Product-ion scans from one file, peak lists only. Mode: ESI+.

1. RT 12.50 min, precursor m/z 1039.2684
74.109;77,105.872;86,373.201;81,913.931;100

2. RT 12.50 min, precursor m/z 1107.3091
113.856;73,243.892;87,251.209;87,325.871;82,485.694;92,504.592;97,801.936;100,1014.717;96

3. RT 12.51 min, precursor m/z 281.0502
149.022;2,150.025;3,151.027;3,173.877;2,221.084;23,239.095;53,265.019;7,266.999;3,281.050;100

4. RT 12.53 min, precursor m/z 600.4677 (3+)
133.086;15,177.112;12,284.890;4,371.229;3,386.837;28,404.848;100,415.253;33,600.470;7

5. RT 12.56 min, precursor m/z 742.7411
86.027;8,178.005;8,190.792;8,219.907;8,284.087;11,393.714;9,426.827;13,510.766;47,528.777;100,546.789;64

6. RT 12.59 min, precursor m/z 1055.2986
73.047;20,91.057;10,149.045;16,167.055;14,221.084;24,225.043;26,239.094;56,240.095;17,281.050;15,285.010;11,295.103;9,299.061;77,300.062;31,341.018;9,355.069;100,356.070;51,359.028;46,360.028;15,415.035;18,416.037;9,429.090;25,430.090;13

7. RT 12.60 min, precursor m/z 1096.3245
97.806;80,106.870;74,168.786;74,224.149;71,493.642;84,919.822;100

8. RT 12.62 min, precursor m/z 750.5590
88.112;100

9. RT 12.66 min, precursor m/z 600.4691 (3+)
133.086;19,164.930;3,177.112;11,284.891;12,371.228;3,382.867;3,386.837;45,404.848;100,415.252;40,600.467;4

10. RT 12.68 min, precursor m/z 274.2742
215.993;1,256.261;1,274.274;100

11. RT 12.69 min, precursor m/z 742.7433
59.049;5,67.068;6,136.106;8,288.719;7,324.958;8,418.830;9,435.493;7,460.314;7,483.115;9,510.765;38,528.779;100,546.789;68

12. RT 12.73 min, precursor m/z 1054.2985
80.006;21,174.123;21,239.094;42,299.062;100,335.671;27,355.069;100,359.028;43,551.167;24,587.918;26,958.575;26

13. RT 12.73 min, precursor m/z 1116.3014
80.011;12,91.057;12,167.056;16,195.894;14,221.084;25,239.094;75,285.009;20,299.062;100,300.061;14,355.068;96,356.071;26,357.068;14,359.030;58,360.031;27,429.089;31,442.662;14,596.190;16

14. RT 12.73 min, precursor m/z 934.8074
74.897;15,157.860;20,159.911;20,204.945;19,275.270;18,517.712;20,601.518;87,603.532;100

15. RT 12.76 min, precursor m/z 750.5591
88.112;100

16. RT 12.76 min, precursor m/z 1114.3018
197.861;10,221.083;20,225.042;22,239.095;21,295.103;10,299.062;62,341.020;12,352.988;9,355.070;100,359.028;41,415.037;12,429.088;63,489.741;11,654.971;10,840.698;11,898.338;11

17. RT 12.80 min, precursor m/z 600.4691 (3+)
133.086;18,177.112;10,284.889;12,306.869;4,386.836;32,404.847;100,415.254;42,520.167;3,600.471;5,1667.458;3

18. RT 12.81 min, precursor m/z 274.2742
274.274;100

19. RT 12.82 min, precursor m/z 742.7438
52.078;7,59.049;8,229.274;9,232.195;7,426.831;12,510.765;41,528.779;100,546.791;67,583.574;8,727.131;8

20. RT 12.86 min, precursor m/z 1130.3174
149.045;18,167.055;16,221.084;23,225.043;32,239.094;60,240.095;9,281.051;20,285.009;17,299.061;69,300.062;23,301.060;22,341.018;8,355.070;100,356.070;43,357.066;33,359.027;54,360.029;20,361.025;16,415.037;17,429.087;35,430.089;31,431.088;28

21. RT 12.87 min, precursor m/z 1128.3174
91.057;5,149.045;17,167.055;15,221.084;19,225.043;28,239.095;55,281.051;11,285.010;14,295.103;10,299.061;64,313.113;3,341.017;11,344.977;4,355.070;100,359.028;58,369.122;3,400.981;4,415.037;14,418.995;5,429.089;47,503.109;4

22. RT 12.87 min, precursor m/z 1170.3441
106.867;75,131.554;76,187.518;69,231.686;71,670.716;100,992.669;94

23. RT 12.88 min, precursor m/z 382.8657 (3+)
142.948;9,164.930;62,244.897;5,262.907;17,266.878;42,284.889;100,346.845;4,364.855;5

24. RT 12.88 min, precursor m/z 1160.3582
92.943;4,203.848;4,207.031;4,237.079;100,238.080;26,239.077;5,247.858;4,299.064;5,311.099;5,414.660;4

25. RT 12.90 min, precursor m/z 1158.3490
92.957;5,117.940;4,126.013;5,134.178;5,237.079;100,525.567;6

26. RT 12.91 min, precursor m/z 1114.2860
299.063;100,542.578;83,629.764;82,675.683;84

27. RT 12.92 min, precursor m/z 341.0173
73.047;58,91.057;26,281.051;18,299.062;100,324.987;19,341.017;30

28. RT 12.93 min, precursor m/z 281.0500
62.058;2,73.047;4,82.118;2,120.006;3,134.996;2,150.026;4,212.123;2,221.084;20,239.095;64,265.022;4,267.000;3,281.050;100

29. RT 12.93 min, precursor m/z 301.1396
55.010;3,59.012;3,71.981;4,301.142;100

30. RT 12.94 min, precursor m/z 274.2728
119.669;1,272.097;1,274.274;100

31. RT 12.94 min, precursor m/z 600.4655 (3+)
133.086;15,177.112;9,284.888;9,382.864;3,386.838;25,404.847;100,415.254;29,600.470;10

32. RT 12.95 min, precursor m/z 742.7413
101.080;6,126.962;7,192.952;7,406.226;8,446.009;7,446.086;8,462.013;7,496.669;8,510.768;48,523.513;7,528.777;100,546.784;69

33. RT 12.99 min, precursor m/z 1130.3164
91.057;11,149.045;27,167.056;21,221.084;32,225.042;31,239.095;77,240.096;13,281.052;12,285.010;18,299.062;75,300.062;24,301.060;15,355.070;100,356.071;41,357.069;38,359.029;70,360.030;23,361.025;24,415.036;16,429.089;35,430.092;18,431.088;24

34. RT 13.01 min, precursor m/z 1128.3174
91.058;5,149.045;17,167.055;14,221.084;18,225.043;29,239.094;57,281.052;12,285.010;19,295.103;9,299.062;66,341.017;5,355.070;100,359.028;67,415.037;26,418.995;6,429.089;51,503.105;3

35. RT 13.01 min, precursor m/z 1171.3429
86.035;76,191.047;81,192.183;97,220.778;91,407.694;100,786.598;95

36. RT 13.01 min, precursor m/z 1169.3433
90.730;58,102.185;69,550.178;82,923.643;100,1023.235;81

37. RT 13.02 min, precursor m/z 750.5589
88.112;100

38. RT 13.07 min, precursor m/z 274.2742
97.040;1,183.214;1,274.274;100

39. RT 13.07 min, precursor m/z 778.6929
84.870;10,87.943;11,95.947;9,116.143;100,276.823;10,507.440;72,514.963;12,521.449;17

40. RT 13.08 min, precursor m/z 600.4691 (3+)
133.086;14,164.930;4,177.111;10,284.889;8,386.837;30,404.847;100,415.254;38,1523.860;3

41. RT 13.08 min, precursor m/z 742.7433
117.967;8,332.941;7,407.985;9,408.821;13,426.829;12,437.876;9,510.766;50,528.781;100,546.787;68,594.155;9,644.617;8

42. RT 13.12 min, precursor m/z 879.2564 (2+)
149.045;5,205.245;4,223.063;9,225.043;14,226.045;4,270.339;4,285.011;34,286.010;7,295.104;4,299.062;45,300.061;8,355.069;100,356.070;36,357.068;8,359.029;40,360.028;8,371.102;20,415.035;6,429.090;36,430.092;8,531.954;5,736.957;5

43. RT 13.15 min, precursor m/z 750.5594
88.112;100

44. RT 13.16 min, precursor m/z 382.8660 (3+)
142.948;7,164.930;68,244.896;8,262.907;18,266.878;44,284.889;100,346.844;4,364.855;6

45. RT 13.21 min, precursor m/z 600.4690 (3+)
133.085;15,177.112;10,284.889;9,386.836;35,404.847;100,415.253;44,600.465;5,1148.384;4,1349.574;3

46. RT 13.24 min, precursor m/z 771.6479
145.848;8,213.211;7,284.131;7,422.984;7,771.652;100

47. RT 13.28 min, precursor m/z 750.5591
88.112;100,745.222;3

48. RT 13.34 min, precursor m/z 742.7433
59.049;7,87.967;6,301.030;9,408.820;7,426.831;9,510.767;64,528.777;100,546.789;62,665.123;9

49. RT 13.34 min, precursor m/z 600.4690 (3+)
133.086;15,164.930;4,177.112;8,221.138;3,284.890;13,386.836;34,404.847;100,415.252;33,600.471;4,1124.333;4,1142.667;3

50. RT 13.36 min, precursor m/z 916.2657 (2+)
223.064;13,225.043;6,281.050;5,285.009;33,299.061;51,300.063;6,341.018;5,355.070;100,355.115;3,356.071;23,357.068;15,359.029;36,360.031;15,371.100;22,429.085;23,430.089;6,431.087;7,445.121;5,524.811;3,535.093;4,622.793;3,1153.348;4

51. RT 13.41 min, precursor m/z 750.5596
88.112;100

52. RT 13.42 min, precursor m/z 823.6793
69.038;8,130.107;8,183.869;8,234.773;8,823.679;100

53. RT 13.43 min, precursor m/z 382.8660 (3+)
142.948;8,164.930;60,244.896;6,262.906;16,266.878;42,284.888;100,346.846;3,364.855;5,382.865;4

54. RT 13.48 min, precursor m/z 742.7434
53.962;6,60.081;11,85.027;6,177.945;7,215.761;6,331.821;7,408.819;7,426.826;9,510.765;54,528.777;100,545.809;7,546.789;71

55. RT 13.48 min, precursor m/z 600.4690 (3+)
133.086;14,164.930;3,177.112;10,284.889;3,386.836;32,404.847;100,415.254;24,502.829;3,600.467;4

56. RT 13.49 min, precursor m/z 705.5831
145.081;1,169.182;1,187.193;1,705.583;100

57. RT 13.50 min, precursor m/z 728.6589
110.937;84,159.880;97,489.967;100,541.362;98

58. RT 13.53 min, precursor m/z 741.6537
59.061;100,60.081;4,102.141;4,332.360;3,557.033;4,612.532;5,666.714;4

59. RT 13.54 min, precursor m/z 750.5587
88.112;100

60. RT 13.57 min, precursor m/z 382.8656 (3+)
142.948;8,164.930;65,244.896;5,262.907;18,266.878;44,284.889;100,346.846;4,364.854;6,382.865;3

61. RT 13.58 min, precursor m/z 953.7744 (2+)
223.063;13,225.043;6,281.052;5,285.009;24,286.010;5,299.061;55,300.064;8,301.059;6,355.070;100,356.071;40,357.069;23,359.028;37,360.030;18,361.027;8,371.102;17,429.088;18,430.090;8,431.086;7,445.122;7,1184.545;5,1776.618;5,1827.220;6

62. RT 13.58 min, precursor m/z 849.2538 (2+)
153.388;7,154.665;8,223.063;21,225.043;9,237.079;98,238.081;17,268.072;9,285.009;18,299.061;71,327.546;9,355.068;100,356.072;47,357.067;12,359.028;39,361.022;11,391.172;9,429.090;23,469.362;10,878.327;12,1285.082;13,1357.452;14,1408.236;17

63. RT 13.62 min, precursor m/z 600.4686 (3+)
133.086;15,177.112;11,284.889;11,386.837;36,404.847;100,415.254;33,600.472;9

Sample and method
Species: Homo sapiens
MS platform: Thermo Q Exactive Orbitrap
Sample: method: positive polarity, reversed-phase C18; material: LNCaP AI cells; extract: butanol-methanol (1:1); chromatography: Reversed phase; Acquity CSH C18 (100 x 2.1mm, 1.7um)
Dataset: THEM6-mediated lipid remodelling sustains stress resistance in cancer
